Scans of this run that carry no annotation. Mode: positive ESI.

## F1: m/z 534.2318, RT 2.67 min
135.047(23),137.060(100),161.059(33),164.057(17),195.103(20),221.056(19),253.087(23),271.097(34),272.102(20),276.129(18),285.112(25),297.110(18),304.124(33),321.088(18),365.147(20),444.133(18),446.957(18),517.174(20)

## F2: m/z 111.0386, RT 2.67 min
87.006(100),88.019(80),91.030(89),108.023(36)

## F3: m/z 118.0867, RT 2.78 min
82.972(3),101.026(13),118.088(100)

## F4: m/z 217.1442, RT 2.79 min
95.047(70),97.062(57),129.072(95),135.044(61),151.942(79),155.078(40),157.064(96),159.082(100),173.001(58),173.079(95),174.121(48),175.070(53),183.099(64),184.095(75),187.071(57),189.087(90),201.090(56),201.152(74)

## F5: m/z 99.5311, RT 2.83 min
97.029(56),99.531(100)

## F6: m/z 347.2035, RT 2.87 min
146.041(13),154.129(11),169.096(9),220.067(10),237.051(11),241.090(11),243.088(13),251.122(13),262.063(10),300.178(12),311.160(12),313.187(9),329.106(13),330.099(13),331.295(10),335.164(12),345.182(10),347.204(100)

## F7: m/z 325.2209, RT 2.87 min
115.076(100),125.062(56),133.088(73),141.068(46),161.066(38),165.018(52),165.995(48),167.070(52),179.986(38),181.043(45),191.128(42),209.821(40),260.052(47),263.145(40),268.082(54),281.037(44),291.103(56),307.155(42)

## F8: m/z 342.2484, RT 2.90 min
87.098(14),99.082(14),115.073(13),133.081(13),135.098(14),140.048(16),155.100(18),163.077(39),181.049(100),182.047(22),189.110(13),200.063(13),223.145(16),279.094(17),300.109(14),308.089(14),325.098(28),325.226(35)

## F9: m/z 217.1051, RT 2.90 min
95.106(20),139.073(34),139.982(34),140.116(44),149.910(4),149.984(39),157.127(31),163.075(26),170.087(32),173.087(50),217.101(100)

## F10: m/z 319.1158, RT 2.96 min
101.060(38),110.066(34),127.107(43),128.082(34),149.060(41),151.040(41),164.993(37),177.055(100),178.057(35),187.060(35),209.061(73),245.119(38),265.142(77),266.160(34),267.146(43),273.118(55),283.136(37),285.161(34)

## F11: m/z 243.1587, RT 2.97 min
111.082(47),115.844(31),118.078(50),125.097(79),137.092(44),143.108(31),145.099(44),148.074(56),149.096(100),161.101(49),172.058(51),181.129(32),189.113(35),191.147(53),207.141(62),208.139(32),209.153(42),227.123(69)

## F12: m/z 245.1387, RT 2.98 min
86.098(17),121.095(12),125.097(14),136.119(13),141.127(13),167.106(15),169.041(11),181.126(11),189.112(11),201.164(11),202.972(11),209.119(13),209.150(13),211.135(18),215.045(11),227.132(11),227.163(12),245.139(100)

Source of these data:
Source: Homo sapiens
Instrument: maXis
Time: week 8
Treatment: personal products resumed
Method: C18 positive ESI, maXis Q-TOF
Material: skin swab, Foot
Clinical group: healthy
Project: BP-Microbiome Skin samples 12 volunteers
